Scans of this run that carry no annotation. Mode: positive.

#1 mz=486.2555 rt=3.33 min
86.0961:13
129.1020:13
143.1191:49
144.1227:8
157.1350:6
171.1137:30
181.0984:10
182.1007:6
183.1133:7
187.1093:100
188.1104:16
201.1236:7
209.0936:20
215.1378:6

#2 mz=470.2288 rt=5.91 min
124.9392:9
167.9804:30
184.0750:32
185.9911:12
285.2425:10
409.1747:100
410.1774:16
428.1886:5
470.2265:33

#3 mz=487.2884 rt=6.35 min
98.9840:7
155.0108:9
173.0242:6
299.2576:29
300.2628:10
312.2600:6
445.2355:4
487.2875:100

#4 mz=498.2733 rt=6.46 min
104.1055:5
167.9797:15
184.0740:95
185.0763:4
198.9747:9
257.2489:6
313.2746:100
314.2793:24
315.2837:4
393.2984:16
409.1740:10
437.2038:30
438.2066:7

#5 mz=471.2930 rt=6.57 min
120.9664:4
184.0747:4
236.1482:16
313.2785:16
348.2532:4
411.2477:5
433.2248:4
471.2944:100

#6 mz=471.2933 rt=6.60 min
109.1017:13
144.1028:33
236.1482:69
297.2424:16
299.2606:35
313.2738:60
327.2877:18
433.2331:14
471.2907:100

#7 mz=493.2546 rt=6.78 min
115.0371:7
176.9923:44
184.0740:63
195.0034:100
269.0380:14
299.2580:75
300.2656:20
313.2741:12
374.2299:32
375.2312:9
401.2053:11
419.2135:10
475.2466:7
493.2532:69

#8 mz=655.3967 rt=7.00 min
487.2899:2
491.2748:2
505.2908:3
541.3337:2
549.3122:3
563.3405:6
564.3372:3
579.3427:3
597.3522:36
598.3579:14
599.3631:3
637.3806:2
655.3954:100

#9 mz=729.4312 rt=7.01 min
659.4258:5
661.4435:100
662.4453:42
663.4536:15
664.4676:4

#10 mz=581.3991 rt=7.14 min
230.9944:6
249.0041:6
341.0502:8
353.2669:100
354.2702:18
547.1965:5
549.2108:5
579.2792:12
581.3992:4

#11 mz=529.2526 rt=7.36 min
198.9751:83
216.9873:6
341.3060:20
342.3087:6
354.3006:5
437.2052:100
438.2084:19
529.2523:41

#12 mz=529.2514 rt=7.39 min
88.0387:6
124.9379:5
155.0099:11
198.9753:77
199.9784:5
216.9866:8
341.3055:46
342.3071:27
354.3026:4
437.2048:100
438.2064:21
529.2502:42

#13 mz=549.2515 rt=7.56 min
184.0727:1
216.9219:1
432.2295:2
433.2399:1
461.2670:1
476.2608:3
477.2632:2
505.2266:9
506.2292:4
507.2431:1
531.2341:2
532.2458:2
547.2381:4
549.2503:100

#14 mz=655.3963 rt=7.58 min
443.2576:17
483.2929:4
501.2984:13
502.3058:6
505.2940:5
549.3195:4
563.3292:7
597.3530:36
598.3597:16
599.3623:6
601.3823:6
637.3918:5
653.1854:7
655.3976:100

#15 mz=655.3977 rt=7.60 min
317.2049:8
347.0992:7
351.1918:7
443.2585:10
444.2636:12
501.2989:24
505.2927:5
552.1992:6
597.3589:39
598.3626:12
599.3577:6
601.3878:10
653.1877:13
655.3979:100

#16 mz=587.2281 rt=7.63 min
455.2216:4
483.2198:17
484.2239:8
485.2280:6
511.2125:15
512.2123:3
513.2133:4
527.2092:12
528.2210:6
529.2177:7
543.2407:12
544.2387:7
545.2585:6
587.2298:100

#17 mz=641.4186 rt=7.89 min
299.1970:2
485.3060:2
621.3936:2
623.2430:1
623.4018:1
624.4128:1
639.3992:10
641.4182:100

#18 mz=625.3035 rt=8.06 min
479.2444:4
540.0073:13
552.2746:15
553.2779:6
558.0167:5
565.2812:9
566.2867:4
622.0287:100
623.0314:27
625.3022:45

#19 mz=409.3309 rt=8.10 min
184.0730:7
349.2141:13
409.3293:100

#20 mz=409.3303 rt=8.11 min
155.0116:5
184.0739:8
264.2701:7
349.2136:21
409.3295:100

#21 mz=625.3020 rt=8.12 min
477.9907:5
540.0065:14
552.2741:5
558.0177:4
622.0291:100
623.0307:26
625.3009:15

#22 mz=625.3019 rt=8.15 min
393.9706:4
477.9912:6
540.0070:14
558.0211:5
622.0287:100
623.0324:27
625.3025:12

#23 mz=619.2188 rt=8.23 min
393.9729:24
413.9777:21
455.9874:19
472.2272:37
473.2319:16
474.2408:36
475.9941:25
477.9910:43
532.2099:33
533.2169:18
534.2267:42
540.0078:100
558.0182:31
619.2193:24

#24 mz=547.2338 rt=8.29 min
123.1174:6
345.2368:7
459.2143:5
474.2402:8
505.2284:8
510.4651:5
528.4811:10
529.4900:8
545.2164:19
545.3990:17
545.5010:9
547.2354:100

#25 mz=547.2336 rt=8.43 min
442.2142:6
443.2202:6
456.2337:7
457.2350:11
458.2446:10
459.2533:10
460.2230:6
473.2347:10
475.2507:9
501.2297:14
503.2441:11
528.4766:10
545.2180:72
547.2330:100

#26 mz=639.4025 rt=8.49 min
452.4516:9
489.2997:7
537.2526:8
552.2737:35
553.2800:12
561.2274:32
562.2301:11
581.2570:5
581.3628:40
582.3677:20
583.3746:18
584.3810:8
607.2565:5
639.4003:100

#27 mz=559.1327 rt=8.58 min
123.1165:3
195.0033:5
198.9747:31
465.2334:35
466.2379:8
471.2232:4
473.2347:5
486.4349:4
489.2257:4
533.2177:7
535.2408:4
557.2847:22
559.1303:100

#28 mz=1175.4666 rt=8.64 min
587.2287:43
588.2321:17
589.2447:100
590.2476:36
591.2544:10

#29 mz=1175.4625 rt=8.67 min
587.2292:100
588.2321:40
589.2437:90
590.2478:32
591.2531:8

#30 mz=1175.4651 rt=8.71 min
587.2289:76
588.2318:30
589.2442:100
590.2472:34
591.2564:17

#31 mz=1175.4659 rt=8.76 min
587.2291:100
588.2327:38
589.2437:61
590.2475:22
591.2559:8

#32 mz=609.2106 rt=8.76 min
115.0857:20
142.9387:24
351.3002:13
366.3011:11
369.3157:10
383.3259:9
501.2294:20
502.2331:100
503.2389:26
535.2108:12
547.2236:16
606.2440:95
607.2499:32
609.2115:64

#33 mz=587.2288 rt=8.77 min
482.2097:5
483.2180:13
484.2271:10
485.2326:8
486.2392:5
511.2121:14
512.2156:6
513.2259:10
527.2083:11
529.2225:7
543.2399:11
544.2428:6
545.2544:9
587.2284:100

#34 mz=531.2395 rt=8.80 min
433.2011:8
434.2451:8
435.2550:27
436.2583:4
447.2183:33
459.2536:6
461.2315:8
463.2851:6
472.2252:6
506.2327:14
507.2767:55
508.2788:6
520.2547:5
531.2390:100

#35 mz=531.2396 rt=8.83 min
433.2045:7
434.2478:13
435.2563:44
436.2618:4
447.2199:37
448.2204:6
461.2320:8
462.2412:6
463.2872:15
506.2330:25
507.2750:100
508.2773:15
531.2409:57

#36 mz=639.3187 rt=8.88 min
184.8910:5
200.9530:4
313.2744:4
479.2477:9
480.2484:5
551.2615:4
552.2730:3
565.2780:5
566.2894:34
567.2924:14
579.2326:7
579.2989:20
580.3024:15
639.3158:100

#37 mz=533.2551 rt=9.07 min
458.2476:8
459.2531:5
460.2633:9
461.2678:4
531.2396:81
533.2548:100

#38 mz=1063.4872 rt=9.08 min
531.2394:100
532.2426:37
533.2547:72
534.2577:23

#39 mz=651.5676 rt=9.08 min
109.1001:4
115.0861:35
116.0692:5
264.2687:7
387.3376:7
405.3481:19
406.3401:5
423.3590:22
448.4416:5
466.4633:100
467.4656:31
468.4696:9
651.5732:15

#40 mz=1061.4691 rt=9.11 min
529.2242:5
531.2396:100
532.2430:36
533.2528:20
534.2571:5

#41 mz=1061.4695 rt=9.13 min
529.2236:21
530.2278:9
531.2395:100
532.2426:34
533.2525:20
534.2578:6

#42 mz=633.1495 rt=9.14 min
145.0494:2
287.0126:2
361.0224:2
474.4661:2
492.4804:4
575.2003:3
631.4650:2
633.1498:100

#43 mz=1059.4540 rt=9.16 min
529.2242:100
530.2271:37
531.2390:84
532.2433:28
533.2529:17
534.2573:5

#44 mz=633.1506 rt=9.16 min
264.2733:6
356.0735:4
474.4653:8
492.4763:4
573.1925:10
575.2064:4
576.2043:4
631.4896:4
633.1509:100

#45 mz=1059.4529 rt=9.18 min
529.2241:100
530.2274:36
531.2391:76
532.2423:24
533.2524:12

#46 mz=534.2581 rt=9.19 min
458.2472:14
459.2523:8
460.2617:6
531.2393:100
532.2428:60
534.2565:8

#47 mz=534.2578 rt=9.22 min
458.2461:13
459.2516:7
460.2597:6
531.2390:100
532.2425:61
534.2571:12

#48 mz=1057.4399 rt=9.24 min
529.2247:100
530.2277:35
531.2390:35
532.2434:11
533.2532:6

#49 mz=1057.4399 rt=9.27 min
529.2243:100
530.2275:34
531.2383:41
532.2413:14
533.2548:7

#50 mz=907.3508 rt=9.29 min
515.1980:1
907.3499:100

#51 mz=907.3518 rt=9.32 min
446.7151:1
907.3506:100

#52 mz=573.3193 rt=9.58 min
125.9365:8
126.9433:18
223.0703:16
224.0745:3
470.3692:3
476.3257:6
477.3321:3
491.3459:17
492.3495:7
493.3564:4
494.3652:4
509.3613:5
571.4670:3
573.3200:100

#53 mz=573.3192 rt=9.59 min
123.1169:7
125.9341:7
126.9432:25
223.0686:11
469.3636:6
470.3799:3
473.3425:6
476.3239:16
491.3456:15
492.3503:7
493.3687:5
509.3597:4
571.4614:3
573.3177:100

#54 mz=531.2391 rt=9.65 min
456.2322:11
457.2380:6
458.2458:7
460.2623:4
529.2245:99
531.2399:100

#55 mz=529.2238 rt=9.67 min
184.8896:11
190.9011:8
252.2688:3
441.2133:4
442.2141:3
443.2265:3
456.2284:16
457.2392:6
458.2469:11
459.2559:3
460.2585:4
486.2392:4
503.2419:3
529.2242:100

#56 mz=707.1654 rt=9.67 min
184.0738:1
184.8907:2
225.0448:1
284.8145:1
285.8189:1
357.0693:2
707.1689:100

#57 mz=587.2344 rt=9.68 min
184.8898:10
190.9019:8
481.1977:9
483.2168:15
484.2240:17
485.2294:12
499.2146:11
511.2113:15
513.2258:11
527.2052:16
529.2204:19
543.2476:9
545.2552:17
587.2294:100

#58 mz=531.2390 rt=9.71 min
184.8891:9
252.2691:10
270.2790:27
288.2944:10
320.2200:12
456.2309:11
457.2408:13
458.2522:15
492.4801:8
510.4892:10
511.4888:6
528.4991:6
529.2236:100
531.2383:96

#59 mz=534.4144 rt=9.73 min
184.8878:4
282.2787:7
283.2837:4
320.2222:13
329.0918:5
365.1053:3
458.2467:9
459.2569:3
460.2629:6
518.2408:4
531.2374:51
531.4420:4
532.2401:36
534.4131:100

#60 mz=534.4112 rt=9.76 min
184.8888:4
282.2798:4
284.8119:2
320.2190:9
443.2242:2
444.2420:3
458.2434:5
459.2524:6
460.2588:3
531.2385:34
532.2406:19
534.4125:100

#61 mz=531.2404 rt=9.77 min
184.8903:13
252.2683:5
270.2804:16
320.2178:15
456.2330:16
457.2370:9
458.2418:13
460.2700:5
485.2341:4
492.4754:4
510.4872:7
511.4888:7
529.2235:100
531.2386:91

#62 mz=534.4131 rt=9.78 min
184.8874:5
196.9778:2
282.2824:8
320.2204:11
352.7970:2
365.1126:3
445.2411:2
458.2467:8
459.2482:3
460.2558:4
531.2380:46
532.2424:22
534.4151:100

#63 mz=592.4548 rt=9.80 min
284.8137:2
285.8103:1
310.3105:4
334.2362:21
335.2373:6
455.3086:1
485.2323:2
513.2360:2
529.2227:2
535.4421:2
545.2452:1
589.2411:10
590.2479:7
592.4546:100

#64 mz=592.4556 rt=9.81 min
282.2114:2
284.8151:2
310.3120:4
334.2368:26
335.2399:3
485.2349:2
486.2368:3
513.2271:3
514.2405:3
529.2310:2
545.2608:3
589.2487:16
590.2441:13
592.4551:100

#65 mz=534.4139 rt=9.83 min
214.9864:3
282.2791:2
306.2054:8
307.2067:1
320.2238:2
324.2145:1
334.2372:2
458.2412:1
459.2517:1
460.2668:1
477.3946:1
531.2371:11
532.2426:6
534.4135:100

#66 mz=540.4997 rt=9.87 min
184.8890:5
252.2702:17
253.2737:7
256.2632:7
264.2701:100
265.2731:22
282.2791:21

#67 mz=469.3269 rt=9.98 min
104.9919:66
216.9242:5
284.8146:12
409.3070:30
467.2611:6
469.3262:100

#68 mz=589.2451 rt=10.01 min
483.2166:11
511.2139:8
513.2333:7
527.2078:9
530.2369:8
543.2369:8
555.2039:9
557.2216:20
558.2258:10
559.2327:10
561.2532:9
587.2290:90
587.4977:8
589.2429:100

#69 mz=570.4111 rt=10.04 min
106.0498:6
120.0026:4
184.8867:3
273.1873:3
328.1842:3
328.2456:4
329.2508:3
342.2033:57
343.2065:9
347.0914:4
356.2177:32
357.2219:9
570.4102:100

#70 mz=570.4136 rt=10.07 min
106.0496:4
328.2518:4
342.2029:60
343.2062:9
356.2190:17
357.2265:4
358.2214:2
570.4115:100

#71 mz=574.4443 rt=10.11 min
106.0478:4
334.2370:8
335.2484:3
342.2013:5
343.2048:8
347.0970:8
571.4162:18
572.4139:8
574.4442:100

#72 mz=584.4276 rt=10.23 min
80.9475:6
264.2688:7
342.2029:57
343.2060:12
347.0977:4
356.2180:9
483.2199:8
484.2273:4
485.2372:4
511.2144:9
513.2332:4
527.2038:7
543.2369:9
584.4258:100

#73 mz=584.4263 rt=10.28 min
80.9467:2
106.0500:3
264.2679:10
265.2699:2
273.1828:2
284.8131:2
287.1978:2
342.2029:30
342.2671:2
343.2065:6
347.0998:2
356.2188:39
357.2248:9
584.4278:100

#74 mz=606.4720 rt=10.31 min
128.0309:3
332.2239:2
346.2349:2
364.2479:17
365.2524:4
519.4432:5
520.4428:2
550.4818:2
588.4653:7
589.4684:2
603.5018:2
603.5323:2
604.4888:2
606.4710:100

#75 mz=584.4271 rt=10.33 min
356.2186:79
357.2221:15
584.4269:100

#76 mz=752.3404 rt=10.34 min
356.2192:16
584.4270:100
585.4295:37
586.4333:7

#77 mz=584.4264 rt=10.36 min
356.2189:83
357.2217:20
584.4264:100

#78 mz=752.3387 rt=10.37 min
356.2166:20
584.4260:100
585.4290:34
586.4304:6
709.3804:6

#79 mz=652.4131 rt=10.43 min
356.2158:15
357.2231:6
584.4268:100
585.4329:33
586.4302:7
650.4056:15

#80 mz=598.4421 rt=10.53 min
356.2187:69
357.2224:15
598.4424:100

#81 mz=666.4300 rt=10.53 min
356.2190:22
357.2191:5
598.4406:100
599.4440:36
600.4504:9

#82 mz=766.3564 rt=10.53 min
356.2188:12
598.4423:100
599.4459:34
600.4510:6

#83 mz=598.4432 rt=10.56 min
356.2185:72
357.2223:15
370.2351:3
598.4421:100

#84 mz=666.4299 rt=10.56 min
90.9751:5
158.9655:7
226.9526:6
284.8148:9
356.2173:28
357.2240:8
598.4431:100
599.4434:34
600.4487:12
664.4221:7

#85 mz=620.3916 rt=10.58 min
216.9233:5
331.9559:3
351.9590:4
382.2023:23
393.9697:9
413.9793:5
415.9713:5
455.9840:9
475.9924:11
477.9906:13
540.0062:36
541.0088:6
558.0152:12
620.3932:100

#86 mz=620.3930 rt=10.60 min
382.2002:22
383.2076:4
393.9709:7
408.1810:5
413.9808:4
415.9715:5
455.9916:7
475.9952:7
477.9881:13
540.0067:32
541.0124:5
558.0145:12
618.5074:4
620.3934:100

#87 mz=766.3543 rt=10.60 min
356.2184:15
598.4417:100
599.4447:38
600.4482:7

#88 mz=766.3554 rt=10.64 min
158.9651:8
226.9518:14
356.2188:14
357.2211:6
598.4427:100
599.4460:37
600.4415:6

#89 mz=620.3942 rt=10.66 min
158.9646:3
216.9217:3
382.2008:24
383.2033:3
384.2018:2
393.9709:3
408.1773:2
455.9839:2
475.9953:2
477.9882:4
540.0054:11
541.0048:2
558.0138:4
620.3936:100

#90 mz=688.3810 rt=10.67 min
158.9664:7
216.9221:11
226.9522:10
284.8174:6
382.2014:4
620.3939:100
621.3959:41
622.3976:11
685.4362:8
686.4400:7

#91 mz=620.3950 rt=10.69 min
158.9651:2
382.2027:23
383.2034:6
393.9709:3
408.1797:2
413.9788:2
415.9756:2
455.9894:3
475.9984:2
477.9915:4
540.0065:11
541.0106:3
558.0111:4
620.3945:100

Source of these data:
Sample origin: Kyphosus vaigiensis
Instrument: maXis
Preparation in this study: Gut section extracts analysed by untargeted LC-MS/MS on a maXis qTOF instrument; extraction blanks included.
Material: hindgut
Treatment: Sargassum diet
Setting: farmed
Data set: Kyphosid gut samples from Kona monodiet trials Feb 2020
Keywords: fish, seaweed, digestion, metabolomics
